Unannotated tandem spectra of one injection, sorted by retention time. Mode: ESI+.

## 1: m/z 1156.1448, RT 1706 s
<peaks>
605.6005 <100>
606.6036 <62>
338.3067 <24>
268.3010 <10>
339.3100 <6>
269.3045 <2>
1156.1440 <2>
</peaks>

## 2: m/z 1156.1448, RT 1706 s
<peaks>
605.6652 <100>
606.2936 <63>
338.3663 <14>
1138.1412 <10>
587.7133 <2>
</peaks>

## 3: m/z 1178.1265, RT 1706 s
<peaks>
1178.1281 <100>
130.9038 <5>
131.0152 <5>
131.1267 <1>
1160.1156 <1>
840.8291 <1>
</peaks>

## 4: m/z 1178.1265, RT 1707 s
<peaks>
1160.3567 <100>
1161.3507 <92>
841.0400 <81>
842.0743 <30>
1162.3424 <21>
914.0866 <20>
</peaks>

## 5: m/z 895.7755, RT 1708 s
<peaks>
895.7816 <100>
613.5536 <90>
639.5728 <35>
599.5262 <34>
625.5357 <32>
611.5374 <26>
627.5648 <20>
591.5759 <13>
585.5276 <7>
617.5473 <4>
577.5649 <4>
603.5321 <4>
589.5674 <4>
641.5701 <3>
605.5729 <3>
</peaks>

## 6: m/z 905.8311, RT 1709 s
<peaks>
905.8406 <100>
606.8286 <30>
632.6733 <19>
888.9173 <18>
606.1055 <18>
845.9790 <15>
631.7758 <15>
581.7010 <14>
623.5222 <13>
578.7020 <13>
888.1710 <12>
649.6686 <12>
896.3977 <10>
625.9476 <10>
619.8240 <10>
633.5883 <10>
592.7175 <8>
779.8099 <7>
</peaks>

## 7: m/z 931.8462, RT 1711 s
<peaks>
931.8530 <100>
871.8453 <38>
915.0400 <37>
607.5911 <26>
629.5565 <17>
647.4728 <15>
581.7352 <14>
896.9082 <13>
608.5239 <13>
914.3918 <13>
606.6176 <10>
913.5924 <9>
661.7411 <8>
657.7943 <7>
580.6469 <7>
675.4330 <7>
604.5707 <7>
846.7413 <6>
</peaks>

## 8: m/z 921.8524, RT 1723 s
<peaks>
639.7446 <100>
637.7837 <78>
565.7314 <53>
609.6200 <51>
665.7052 <50>
563.6280 <41>
679.6746 <41>
519.5979 <38>
878.2231 <36>
903.8237 <33>
622.7390 <33>
636.1862 <30>
615.6496 <28>
627.7827 <25>
653.6669 <25>
605.3778 <25>
668.4292 <23>
651.7104 <22>
</peaks>

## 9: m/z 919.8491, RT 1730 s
<peaks>
620.6616 <100>
902.8458 <72>
618.6472 <63>
606.6442 <54>
646.7111 <48>
619.6373 <47>
592.6177 <41>
605.6336 <36>
632.6644 <35>
578.6092 <27>
591.6504 <25>
617.6781 <21>
577.5714 <19>
604.6233 <19>
634.6482 <14>
603.7647 <11>
631.6078 <11>
645.8154 <11>
</peaks>

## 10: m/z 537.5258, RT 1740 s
<peaks>
281.1784 <100>
297.2545 <46>
225.1519 <41>
263.2699 <35>
169.1326 <27>
155.1719 <23>
113.1184 <20>
127.1167 <17>
239.2708 <16>
519.4498 <12>
99.1182 <12>
137.1452 <9>
123.1167 <9>
309.3810 <9>
520.1885 <9>
282.2722 <8>
257.2831 <7>
504.0853 <7>
</peaks>

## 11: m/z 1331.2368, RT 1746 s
<peaks>
1314.1261 <100>
1280.1367 <67>
755.8506 <63>
1075.9269 <52>
1247.1602 <50>
1292.1350 <21>
1279.1267 <17>
667.2420 <17>
700.9871 <13>
1310.2992 <13>
843.3674 <6>
1061.7432 <6>
1234.1865 <5>
</peaks>

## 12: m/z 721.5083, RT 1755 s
<peaks>
663.5330 <100>
703.6600 <96>
702.7156 <52>
184.0929 <49>
639.3543 <33>
661.6794 <32>
660.9478 <32>
595.6114 <31>
397.3654 <28>
605.4048 <28>
686.9557 <21>
587.4014 <21>
464.4356 <19>
653.3190 <19>
185.1512 <19>
437.3319 <18>
578.4785 <18>
604.4917 <18>
</peaks>

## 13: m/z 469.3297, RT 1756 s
<peaks>
329.2336 <100>
411.3507 <10>
387.1889 <8>
409.3423 <6>
451.4556 <4>
433.3191 <4>
452.3708 <4>
383.7570 <4>
343.2780 <3>
327.3347 <3>
171.0045 <2>
339.2068 <2>
410.3328 <2>
384.3682 <2>
</peaks>

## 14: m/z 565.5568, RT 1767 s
<peaks>
309.2799 <100>
281.2199 <73>
169.2158 <34>
297.3296 <34>
291.3304 <32>
253.1820 <27>
197.0827 <27>
127.0859 <24>
141.1109 <24>
155.0793 <22>
183.1623 <21>
239.1498 <19>
325.3513 <18>
282.2066 <15>
225.1797 <15>
327.2814 <14>
263.3198 <13>
113.0790 <13>
</peaks>

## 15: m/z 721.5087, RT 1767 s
<peaks>
663.4693 <100>
184.1522 <84>
661.5754 <81>
703.8583 <60>
397.2943 <50>
639.1304 <49>
687.2258 <40>
185.0742 <36>
437.4056 <34>
703.0201 <33>
653.1270 <31>
597.6082 <27>
478.5824 <27>
605.2947 <25>
658.8663 <24>
591.4357 <24>
531.5302 <23>
689.5043 <22>
</peaks>

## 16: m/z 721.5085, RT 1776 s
<peaks>
663.5553 <100>
397.2816 <80>
703.6943 <78>
437.1528 <51>
702.7529 <49>
184.0595 <48>
661.3128 <48>
547.4667 <38>
329.1634 <28>
381.8017 <26>
639.4352 <25>
704.5121 <24>
664.9547 <22>
701.0643 <22>
638.6601 <22>
662.0059 <22>
686.5396 <20>
591.3821 <20>
</peaks>

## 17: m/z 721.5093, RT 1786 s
<peaks>
184.1075 <100>
703.6120 <91>
661.7870 <79>
397.3460 <72>
702.6365 <64>
437.3367 <64>
663.2208 <56>
639.4162 <42>
704.5172 <41>
464.4052 <33>
410.4342 <33>
636.6545 <32>
660.9476 <29>
663.8732 <28>
572.1205 <28>
632.9344 <27>
597.5880 <26>
577.5780 <26>
</peaks>

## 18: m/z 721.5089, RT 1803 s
<peaks>
663.4366 <100>
703.6874 <88>
661.5376 <76>
183.9838 <76>
639.2904 <75>
702.7946 <59>
581.1996 <46>
653.1805 <46>
601.6010 <35>
437.2777 <34>
570.6829 <25>
465.3542 <24>
633.6641 <24>
365.1663 <22>
679.7071 <22>
397.3766 <21>
704.4991 <19>
687.3815 <18>
</peaks>

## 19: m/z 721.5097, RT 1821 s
<peaks>
661.4453 <100>
639.2158 <94>
703.2033 <49>
437.2789 <48>
663.3794 <46>
184.0760 <42>
571.3400 <41>
636.4677 <40>
703.9922 <39>
557.0296 <36>
577.4376 <30>
397.3516 <28>
581.3935 <28>
443.4285 <28>
693.3171 <27>
383.4709 <25>
572.6017 <23>
337.4066 <23>
</peaks>

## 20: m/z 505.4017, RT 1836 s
<peaks>
487.3821 <100>
488.4191 <78>
423.2195 <71>
445.1965 <64>
437.0658 <42>
447.2563 <37>
341.2268 <26>
417.4438 <17>
404.2576 <17>
355.0300 <17>
405.2984 <16>
369.2347 <15>
446.2182 <14>
347.4116 <13>
253.0771 <13>
406.4641 <13>
387.4361 <12>
420.0497 <12>
</peaks>

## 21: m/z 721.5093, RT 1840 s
<peaks>
639.1232 <100>
437.2067 <62>
653.2390 <50>
661.6252 <47>
663.4562 <44>
397.3560 <37>
636.4078 <35>
465.4276 <31>
581.2096 <29>
702.7737 <27>
585.1355 <26>
703.5879 <24>
660.9068 <23>
364.3528 <22>
184.0929 <22>
601.5876 <20>
704.4117 <19>
557.2119 <19>
</peaks>

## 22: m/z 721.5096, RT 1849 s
<peaks>
663.4526 <100>
639.3639 <70>
397.3528 <66>
437.2518 <60>
703.8325 <57>
653.1599 <57>
704.7100 <51>
661.8008 <41>
184.0651 <41>
469.1166 <39>
597.5654 <35>
702.9193 <32>
589.4155 <30>
366.4516 <29>
640.7344 <28>
676.8685 <22>
573.5739 <21>
275.0295 <20>
</peaks>

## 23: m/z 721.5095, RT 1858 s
<peaks>
663.2852 <100>
703.7484 <96>
639.1701 <83>
437.2419 <67>
397.3900 <49>
184.1002 <45>
570.2305 <35>
623.3726 <30>
653.1925 <30>
652.2679 <30>
580.5150 <29>
702.8162 <29>
635.1301 <28>
423.1581 <26>
633.1674 <26>
364.2442 <24>
704.5102 <23>
435.4314 <21>
</peaks>

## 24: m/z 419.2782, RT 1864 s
<peaks>
268.9462 <100>
254.9288 <79>
337.2405 <22>
401.3401 <21>
127.0919 <15>
336.2984 <14>
400.4550 <12>
359.1857 <11>
275.1411 <11>
293.1878 <11>
361.1876 <9>
351.0773 <9>
301.2385 <5>
148.9851 <5>
374.2783 <4>
254.0885 <4>
268.3082 <4>
402.3831 <4>
</peaks>

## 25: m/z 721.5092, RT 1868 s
<peaks>
653.2840 <100>
397.3579 <82>
184.0444 <70>
663.5001 <63>
661.1832 <53>
635.8610 <52>
703.7257 <37>
437.2676 <36>
702.5861 <35>
639.5329 <32>
364.3547 <32>
679.5822 <28>
638.8586 <26>
317.2104 <26>
241.7687 <25>
704.5792 <24>
463.2750 <23>
589.5596 <23>
</peaks>

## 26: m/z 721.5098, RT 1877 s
<peaks>
639.3525 <100>
703.7762 <36>
663.4961 <27>
636.3818 <26>
184.1016 <20>
479.2856 <17>
571.2380 <16>
437.2487 <16>
465.3781 <14>
661.7029 <13>
557.2150 <12>
427.3874 <12>
660.9340 <11>
581.6171 <11>
693.7357 <10>
652.1044 <10>
433.4507 <9>
702.9465 <9>
</peaks>

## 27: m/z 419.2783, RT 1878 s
<peaks>
269.0044 <100>
255.0200 <60>
337.0823 <23>
351.1919 <12>
401.3710 <12>
359.0581 <12>
148.9898 <9>
336.4084 <5>
187.0165 <5>
301.2354 <5>
275.1936 <4>
400.3432 <4>
271.2991 <4>
289.1648 <4>
361.3047 <4>
363.2559 <3>
373.1505 <3>
334.2276 <3>
</peaks>

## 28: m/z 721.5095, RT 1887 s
<peaks>
661.6019 <100>
663.5124 <92>
703.6749 <89>
639.2841 <86>
581.5052 <84>
437.2589 <71>
397.4341 <44>
702.7115 <42>
660.6171 <36>
184.0779 <36>
459.5200 <36>
675.4045 <34>
623.6052 <29>
562.6473 <26>
489.2136 <26>
443.3571 <25>
698.5109 <25>
652.6666 <23>
</peaks>

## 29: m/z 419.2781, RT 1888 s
<peaks>
269.0056 <100>
254.9695 <74>
337.1110 <19>
401.4609 <14>
149.0126 <13>
361.1561 <8>
127.0873 <6>
275.1038 <6>
351.0778 <5>
333.9908 <4>
267.8700 <4>
187.1474 <4>
362.3092 <3>
403.4324 <3>
359.1445 <3>
277.3166 <3>
356.3783 <3>
301.2826 <3>
</peaks>

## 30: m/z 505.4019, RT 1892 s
<peaks>
423.1599 <100>
447.0774 <54>
437.1652 <51>
488.3939 <48>
444.7725 <36>
445.4707 <35>
486.8059 <31>
420.0344 <25>
253.0053 <22>
354.9616 <19>
424.1072 <18>
361.1706 <15>
448.4071 <13>
469.3860 <12>
173.1236 <11>
420.9309 <11>
417.2017 <11>
379.3071 <10>
</peaks>

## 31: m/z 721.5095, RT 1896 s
<peaks>
639.3893 <100>
397.3938 <85>
663.5360 <78>
184.0549 <64>
653.2108 <62>
661.2742 <49>
623.6689 <48>
437.3287 <46>
703.7189 <32>
465.2460 <30>
364.3467 <30>
571.1348 <21>
366.2065 <19>
554.2911 <19>
653.9357 <18>
702.6763 <17>
622.4946 <16>
640.2315 <16>
</peaks>

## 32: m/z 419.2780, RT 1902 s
<peaks>
268.9969 <100>
254.9885 <82>
337.1492 <27>
401.3010 <21>
275.1316 <11>
336.3874 <11>
293.2478 <11>
351.1152 <8>
149.1227 <7>
361.1540 <6>
359.2560 <4>
402.2478 <4>
348.4218 <4>
279.0802 <3>
363.1979 <3>
326.8872 <3>
392.2717 <3>
303.1957 <2>
</peaks>

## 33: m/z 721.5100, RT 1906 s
<peaks>
639.0611 <100>
663.5094 <72>
397.2705 <64>
703.3326 <49>
437.1263 <45>
653.0830 <37>
581.1229 <34>
571.0691 <29>
557.2551 <28>
661.1872 <27>
636.5044 <27>
597.5480 <27>
577.2877 <26>
591.2923 <20>
575.7918 <18>
664.8377 <17>
603.4971 <17>
482.2955 <17>
</peaks>

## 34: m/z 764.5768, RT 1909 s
<peaks>
746.6408 <100>
682.8958 <53>
696.5936 <43>
706.3583 <42>
679.1581 <36>
745.6646 <29>
663.4512 <27>
704.2539 <26>
614.5226 <22>
721.4870 <17>
514.5872 <17>
681.9133 <16>
697.2036 <15>
621.6153 <14>
624.2809 <14>
730.3262 <14>
537.4353 <13>
664.5455 <12>
</peaks>

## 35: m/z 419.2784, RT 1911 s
<peaks>
268.9995 <100>
254.9860 <97>
337.0315 <26>
351.0479 <15>
401.4395 <10>
293.1783 <10>
149.1201 <9>
275.2863 <8>
126.9333 <8>
361.3056 <7>
359.4222 <5>
277.2273 <5>
402.3210 <4>
348.4214 <4>
279.2070 <3>
358.7558 <3>
373.3669 <3>
400.3767 <3>
</peaks>

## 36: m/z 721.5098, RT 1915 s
<peaks>
639.2104 <100>
661.4460 <71>
663.3435 <52>
652.7573 <48>
703.6384 <40>
397.4541 <36>
595.5778 <35>
570.4513 <32>
653.4042 <30>
636.1790 <26>
437.3749 <24>
184.1532 <20>
465.3663 <19>
365.3864 <18>
556.4156 <18>
291.2149 <16>
436.4123 <16>
578.4182 <16>
</peaks>

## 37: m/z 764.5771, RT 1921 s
<peaks>
746.6287 <100>
745.7479 <21>
663.4626 <19>
696.1830 <16>
703.6779 <12>
596.4244 <12>
682.2069 <12>
629.0447 <10>
686.4180 <10>
747.7491 <9>
697.1569 <9>
706.5234 <8>
688.6942 <8>
614.8093 <8>
613.8899 <8>
683.1036 <7>
592.7803 <7>
679.0864 <7>
</peaks>

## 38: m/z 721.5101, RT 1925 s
<peaks>
661.4763 <100>
397.3896 <88>
704.6025 <78>
639.1390 <58>
437.2838 <58>
653.4069 <56>
702.8361 <52>
663.6948 <51>
662.7103 <30>
584.9564 <29>
571.2012 <27>
184.1228 <27>
465.4295 <26>
652.6890 <26>
545.8286 <25>
364.4168 <24>
464.4296 <23>
703.6461 <23>
</peaks>

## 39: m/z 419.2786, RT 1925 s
<peaks>
269.0225 <100>
254.9955 <86>
336.9399 <26>
401.4456 <14>
359.3719 <10>
293.1404 <8>
149.0017 <8>
351.1248 <7>
361.1638 <5>
301.3124 <4>
187.0128 <4>
400.3683 <4>
363.3386 <4>
334.7763 <3>
275.3402 <3>
177.1752 <3>
378.2559 <2>
</peaks>

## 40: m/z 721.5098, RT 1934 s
<peaks>
639.3473 <100>
184.1071 <38>
703.8132 <36>
653.1998 <34>
185.0273 <25>
663.5603 <21>
397.3530 <20>
605.4642 <19>
597.6404 <17>
581.2667 <16>
493.5478 <16>
557.2291 <15>
636.2946 <15>
601.7554 <14>
547.9610 <14>
540.8038 <13>
469.0835 <12>
659.3691 <12>
</peaks>

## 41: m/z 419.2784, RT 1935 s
<peaks>
268.9131 <100>
254.9578 <57>
337.1307 <16>
351.0977 <12>
127.1148 <10>
401.3981 <8>
359.3285 <7>
293.1768 <5>
275.1323 <5>
400.4777 <5>
187.0107 <4>
149.0728 <4>
336.3850 <3>
338.2017 <3>
265.3058 <2>
85.0503 <2>
361.2859 <2>
353.0964 <2>
</peaks>

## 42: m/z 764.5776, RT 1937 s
<peaks>
746.6038 <100>
682.3509 <43>
696.4952 <25>
681.1342 <16>
623.5961 <15>
615.0030 <15>
745.7239 <13>
459.3771 <13>
683.1073 <12>
663.4019 <12>
614.1077 <11>
706.6481 <10>
458.4242 <10>
697.2415 <10>
535.4402 <9>
705.6628 <9>
628.9997 <9>
600.4896 <8>
</peaks>

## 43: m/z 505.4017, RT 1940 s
<peaks>
487.2989 <100>
423.1815 <81>
447.0098 <78>
445.0671 <70>
488.3106 <70>
437.2454 <67>
340.7708 <37>
355.2115 <32>
420.3302 <31>
431.6523 <29>
438.0710 <28>
419.7292 <27>
407.2726 <22>
469.3539 <19>
378.2538 <18>
342.1738 <18>
237.2175 <18>
283.2339 <17>
</peaks>

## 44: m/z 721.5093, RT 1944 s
<peaks>
397.3022 <100>
638.9230 <75>
663.4604 <72>
661.6756 <64>
597.4836 <54>
653.0357 <45>
183.9814 <43>
703.7231 <39>
702.8854 <39>
364.2773 <35>
463.4871 <28>
366.4405 <27>
437.2708 <27>
557.2689 <24>
585.2088 <24>
665.5635 <23>
579.7103 <21>
577.1227 <21>
</peaks>

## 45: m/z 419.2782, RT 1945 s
<peaks>
268.9985 <100>
254.9428 <80>
337.2104 <15>
350.9524 <11>
149.0737 <11>
127.1312 <9>
401.3725 <7>
301.2166 <5>
275.1783 <5>
359.2278 <5>
293.2346 <4>
268.2973 <3>
383.3738 <3>
267.1676 <2>
187.0416 <2>
321.3065 <2>
360.1612 <2>
</peaks>

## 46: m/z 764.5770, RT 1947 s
<peaks>
746.6237 <100>
697.1533 <25>
683.0151 <23>
745.5523 <21>
682.2143 <21>
704.6750 <20>
747.4421 <16>
623.4814 <15>
614.4437 <14>
463.7381 <12>
722.3626 <11>
509.5078 <10>
679.5348 <10>
416.4785 <9>
291.1555 <9>
607.3344 <9>
720.5936 <8>
706.6150 <8>
</peaks>

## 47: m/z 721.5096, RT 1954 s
<peaks>
639.1867 <100>
663.6320 <79>
661.2679 <77>
703.4059 <46>
397.3472 <43>
653.2250 <42>
184.1136 <40>
437.2149 <36>
557.2547 <33>
318.2971 <27>
366.3533 <27>
702.5894 <24>
662.9326 <23>
704.5338 <23>
660.5475 <22>
489.5905 <21>
519.2359 <20>
595.5566 <19>
</peaks>

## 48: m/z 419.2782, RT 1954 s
<peaks>
269.0518 <100>
255.0027 <83>
350.9989 <15>
337.1954 <15>
401.3558 <9>
275.2245 <7>
358.9378 <7>
149.0991 <7>
336.3647 <6>
402.3868 <5>
359.6953 <3>
345.2577 <3>
301.2908 <3>
293.1293 <3>
187.0645 <3>
335.0141 <3>
377.4030 <3>
400.4164 <2>
</peaks>

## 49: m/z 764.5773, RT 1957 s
<peaks>
746.6904 <100>
745.7426 <51>
663.5439 <32>
682.2858 <19>
696.0011 <16>
615.1916 <15>
706.7963 <13>
628.9199 <12>
704.4915 <12>
729.5433 <9>
747.6927 <9>
612.8790 <9>
697.0810 <8>
683.0363 <8>
622.2246 <7>
507.5483 <7>
624.0917 <6>
617.7200 <6>
</peaks>

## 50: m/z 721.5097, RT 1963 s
<peaks>
721.5140 <100>
703.5876 <38>
639.2568 <25>
663.4642 <24>
661.6027 <17>
652.4724 <15>
184.0633 <15>
397.2826 <13>
437.2948 <12>
637.6412 <12>
653.4294 <11>
571.0365 <11>
580.7739 <10>
415.1109 <10>
523.5776 <9>
465.3543 <8>
557.1669 <8>
603.3971 <8>
</peaks>

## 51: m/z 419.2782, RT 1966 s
<peaks>
268.9698 <100>
254.9533 <81>
337.3009 <15>
401.2611 <11>
359.2148 <11>
301.2359 <8>
127.0892 <8>
351.0379 <7>
149.0676 <5>
293.1811 <5>
275.1007 <4>
402.1492 <4>
186.9814 <3>
268.0056 <3>
274.2258 <2>
345.0782 <2>
334.0563 <2>
141.1426 <2>
</peaks>

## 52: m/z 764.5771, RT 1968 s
<peaks>
746.6476 <100>
706.5905 <27>
704.3244 <25>
682.2545 <21>
663.5210 <20>
747.6063 <16>
745.6413 <16>
696.4926 <14>
615.0667 <14>
493.4262 <13>
599.5120 <10>
718.5139 <9>
638.5207 <9>
495.4379 <8>
605.7361 <8>
619.8423 <8>
692.7877 <7>
707.3051 <7>
</peaks>

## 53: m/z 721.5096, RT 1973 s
<peaks>
703.2589 <100>
639.3375 <83>
397.2945 <72>
663.5139 <68>
661.3017 <53>
653.2828 <48>
652.6373 <48>
571.2120 <34>
556.9302 <29>
345.2498 <29>
597.6718 <28>
437.3154 <28>
495.2919 <26>
465.2504 <26>
510.4085 <22>
631.3132 <22>
555.5641 <21>
622.7151 <20>
</peaks>

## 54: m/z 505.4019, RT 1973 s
<peaks>
487.4898 <100>
488.4480 <90>
437.0141 <44>
423.1868 <44>
447.2442 <44>
445.2843 <43>
355.0283 <24>
378.9713 <22>
387.8563 <22>
419.9526 <21>
486.3712 <20>
446.0216 <20>
431.1517 <16>
401.1670 <14>
179.1349 <13>
329.2778 <12>
307.1081 <12>
463.3495 <12>
</peaks>

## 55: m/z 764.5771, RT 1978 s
<peaks>
746.6740 <100>
745.5522 <32>
663.5136 <24>
704.4500 <23>
682.1205 <20>
623.5652 <17>
679.0861 <15>
705.4009 <15>
683.1535 <13>
722.1219 <13>
697.0557 <12>
747.6418 <11>
706.6475 <11>
695.2183 <10>
622.2869 <9>
696.2510 <8>
577.5950 <8>
614.8788 <8>
</peaks>

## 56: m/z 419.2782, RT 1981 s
<peaks>
268.9850 <100>
255.0719 <56>
336.9048 <16>
359.1948 <9>
275.2409 <8>
351.0340 <7>
127.1305 <7>
401.4701 <7>
186.9952 <5>
293.2437 <5>
149.0193 <5>
172.8686 <4>
176.9966 <3>
402.4144 <3>
391.4813 <3>
357.8467 <2>
301.2580 <2>
</peaks>

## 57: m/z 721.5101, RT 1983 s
<peaks>
639.0867 <100>
397.2524 <56>
663.5103 <39>
660.8260 <36>
653.3107 <33>
702.6118 <32>
623.6157 <30>
499.3929 <24>
661.5215 <20>
365.3445 <20>
571.7080 <19>
184.0506 <19>
703.6055 <19>
437.3027 <18>
493.3055 <17>
556.7934 <17>
523.2200 <15>
372.3580 <14>
</peaks>

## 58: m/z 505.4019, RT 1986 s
<peaks>
487.5155 <100>
437.0101 <77>
445.2552 <62>
423.3535 <56>
447.1264 <43>
488.5121 <35>
446.0053 <25>
329.1820 <25>
420.0540 <22>
469.4044 <21>
448.3051 <21>
377.2263 <17>
307.1385 <17>
475.8279 <17>
475.1363 <16>
369.0710 <15>
252.8859 <14>
419.3652 <14>
</peaks>

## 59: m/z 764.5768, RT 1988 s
<peaks>
746.6589 <100>
704.2957 <35>
745.7661 <27>
663.5792 <25>
696.3472 <24>
681.9902 <20>
521.5825 <18>
600.7706 <17>
705.4238 <15>
614.9662 <12>
628.9885 <12>
706.5633 <11>
697.1656 <10>
613.9711 <10>
649.4934 <9>
747.4803 <9>
640.6171 <8>
729.3240 <8>
</peaks>

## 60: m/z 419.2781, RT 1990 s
<peaks>
268.9620 <100>
254.9513 <93>
337.0994 <19>
126.9942 <9>
351.0457 <9>
149.1357 <9>
301.3318 <8>
293.1683 <8>
401.3647 <8>
288.9923 <6>
336.3330 <6>
186.9431 <6>
359.1128 <5>
361.3157 <4>
338.2382 <4>
363.2532 <4>
253.9301 <4>
275.2447 <3>
</peaks>

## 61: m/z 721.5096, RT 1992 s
<peaks>
639.2455 <100>
703.6507 <90>
184.1423 <78>
661.6409 <69>
663.4146 <58>
605.3831 <56>
571.0005 <48>
397.4257 <47>
661.0367 <44>
623.6349 <44>
653.5980 <43>
471.3564 <39>
545.5059 <38>
576.7086 <37>
585.1472 <35>
677.6058 <32>
379.4179 <31>
557.4089 <31>
</peaks>

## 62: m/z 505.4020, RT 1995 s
<peaks>
423.1532 <100>
487.5131 <93>
488.4378 <82>
437.0230 <56>
445.1221 <55>
447.3797 <48>
446.3994 <38>
437.7893 <28>
378.2854 <27>
329.1826 <24>
341.1195 <23>
421.1851 <22>
427.3792 <17>
381.4192 <16>
496.9209 <15>
462.3651 <15>
432.2757 <15>
354.6815 <14>
</peaks>

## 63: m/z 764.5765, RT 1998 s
<peaks>
746.6116 <100>
747.5198 <41>
682.5980 <25>
745.5692 <23>
704.9121 <23>
706.0953 <18>
696.5922 <16>
704.2163 <14>
465.1984 <14>
623.5586 <13>
601.1985 <11>
399.0972 <10>
707.4051 <10>
507.3741 <9>
624.3710 <9>
628.8270 <9>
524.5440 <9>
613.0336 <8>
</peaks>

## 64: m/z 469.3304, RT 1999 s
<peaks>
329.1551 <100>
469.3277 <50>
387.1063 <19>
411.3215 <11>
171.0209 <5>
353.1311 <3>
409.1614 <2>
352.3340 <2>
327.0474 <2>
401.0042 <2>
</peaks>

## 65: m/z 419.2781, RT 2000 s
<peaks>
269.0018 <100>
254.9510 <85>
337.3362 <23>
401.3383 <11>
127.0420 <8>
361.2433 <8>
149.0848 <7>
187.0498 <7>
275.2470 <6>
301.2409 <5>
350.9666 <5>
293.2170 <3>
358.8649 <3>
261.2158 <3>
345.2101 <3>
265.3250 <3>
281.3122 <2>
303.2855 <2>
</peaks>

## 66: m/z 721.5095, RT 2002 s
<peaks>
639.5630 <100>
661.3874 <94>
702.5565 <91>
557.3130 <79>
638.9385 <79>
652.5829 <77>
437.1335 <73>
571.0366 <72>
651.6166 <68>
663.5767 <66>
703.6035 <63>
704.6600 <53>
601.5763 <52>
636.4290 <52>
581.2662 <51>
441.1154 <50>
577.4897 <44>
626.6516 <40>
</peaks>

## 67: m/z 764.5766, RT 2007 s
<peaks>
764.5856 <100>
746.5646 <80>
682.5861 <37>
696.1716 <37>
745.5726 <25>
747.3577 <24>
706.4833 <22>
704.1614 <19>
623.9318 <17>
663.4025 <15>
431.2452 <14>
441.3089 <13>
665.2899 <13>
696.9684 <13>
614.0081 <12>
705.5785 <12>
606.6952 <10>
493.4530 <9>
</peaks>

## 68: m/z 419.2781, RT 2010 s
<peaks>
268.9498 <100>
255.0098 <82>
336.8177 <24>
149.0738 <11>
351.0591 <10>
127.0754 <9>
293.2392 <9>
275.2521 <7>
401.4009 <7>
359.1734 <6>
361.1992 <5>
187.0733 <5>
256.1107 <4>
400.4925 <3>
345.3379 <3>
85.1081 <3>
301.1610 <2>
</peaks>

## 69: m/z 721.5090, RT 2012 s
<peaks>
639.2033 <100>
397.2437 <63>
437.2623 <53>
597.5651 <50>
661.3566 <45>
663.3771 <44>
709.3446 <36>
653.2158 <33>
703.7616 <32>
492.0501 <25>
652.3646 <25>
602.9980 <23>
580.6975 <23>
366.3926 <23>
184.1358 <23>
581.5526 <22>
640.0315 <20>
435.2799 <19>
</peaks>

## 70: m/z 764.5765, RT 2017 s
<peaks>
746.6019 <100>
745.5606 <48>
682.0098 <47>
600.0939 <19>
663.5267 <15>
614.6672 <14>
682.8280 <14>
696.4279 <13>
705.5645 <12>
704.2492 <8>
493.5594 <8>
666.6862 <8>
690.6487 <7>
706.5279 <7>
620.5635 <7>
623.1022 <7>
680.1965 <7>
612.9689 <7>
</peaks>

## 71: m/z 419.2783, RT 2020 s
<peaks>
268.9796 <100>
254.9596 <70>
337.3248 <21>
274.9359 <12>
361.2162 <8>
359.2431 <8>
149.0271 <8>
293.2831 <8>
401.3773 <7>
351.0686 <7>
127.1626 <7>
268.2733 <5>
186.9115 <4>
263.2976 <3>
335.0942 <3>
283.0709 <3>
345.2581 <3>
363.2346 <2>
</peaks>

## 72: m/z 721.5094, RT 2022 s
<peaks>
639.2455 <100>
653.3130 <78>
663.5014 <35>
703.6462 <34>
465.3653 <33>
571.3350 <31>
184.0975 <31>
437.3610 <28>
397.3532 <26>
635.9713 <22>
382.8304 <21>
563.5173 <19>
457.5151 <18>
597.6332 <17>
702.9539 <17>
685.8566 <16>
356.4069 <16>
577.0368 <16>
</peaks>

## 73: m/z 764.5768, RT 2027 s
<peaks>
746.5178 <100>
745.6855 <40>
682.8222 <29>
704.1858 <28>
663.2311 <24>
681.7175 <22>
747.6202 <13>
705.4656 <13>
614.3192 <12>
720.5724 <12>
696.0993 <11>
695.1936 <10>
514.8331 <10>
753.1773 <10>
623.5647 <9>
575.5612 <9>
622.3042 <9>
624.4195 <7>
</peaks>

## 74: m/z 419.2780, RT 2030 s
<peaks>
269.0432 <100>
255.0362 <65>
337.1648 <24>
401.4536 <12>
127.1181 <6>
275.2001 <6>
361.2133 <6>
267.9526 <6>
149.0677 <6>
351.0381 <5>
359.3519 <3>
293.2507 <3>
400.4867 <3>
363.2309 <3>
247.1766 <2>
187.0341 <2>
281.9781 <2>
96.0329 <2>
</peaks>

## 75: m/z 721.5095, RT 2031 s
<peaks>
638.9710 <100>
661.3586 <99>
465.1492 <78>
581.2752 <73>
703.5569 <72>
364.4099 <49>
397.3626 <45>
663.4844 <44>
652.9469 <41>
437.2008 <40>
443.1789 <40>
184.1147 <30>
433.6714 <26>
597.4539 <24>
636.3417 <24>
704.6747 <23>
329.1707 <22>
579.4235 <21>
</peaks>

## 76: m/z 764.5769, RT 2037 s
<peaks>
746.6957 <100>
745.7569 <56>
747.4536 <22>
704.5184 <22>
682.2595 <20>
614.1907 <18>
291.2849 <18>
706.3600 <17>
663.3411 <15>
678.8468 <14>
705.5788 <12>
696.0984 <11>
614.9214 <9>
456.4216 <9>
718.5016 <9>
623.9173 <9>
744.6321 <8>
600.4620 <8>
</peaks>

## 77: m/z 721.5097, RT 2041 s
<peaks>
639.2816 <100>
581.1851 <67>
605.2573 <56>
465.3958 <54>
437.2424 <46>
397.3645 <44>
703.5616 <34>
704.2828 <33>
483.4441 <33>
653.1989 <33>
585.2332 <32>
443.2983 <30>
675.6904 <29>
663.4793 <29>
307.1827 <26>
589.6635 <26>
184.0625 <26>
366.4386 <25>
</peaks>

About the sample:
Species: Homo sapiens
Instrument: LTQ Orbitrap Velos
Strain: HEK293T
Time: 48 h
Treatment: viral protein NSP11 plasmid
Material: cells
Project: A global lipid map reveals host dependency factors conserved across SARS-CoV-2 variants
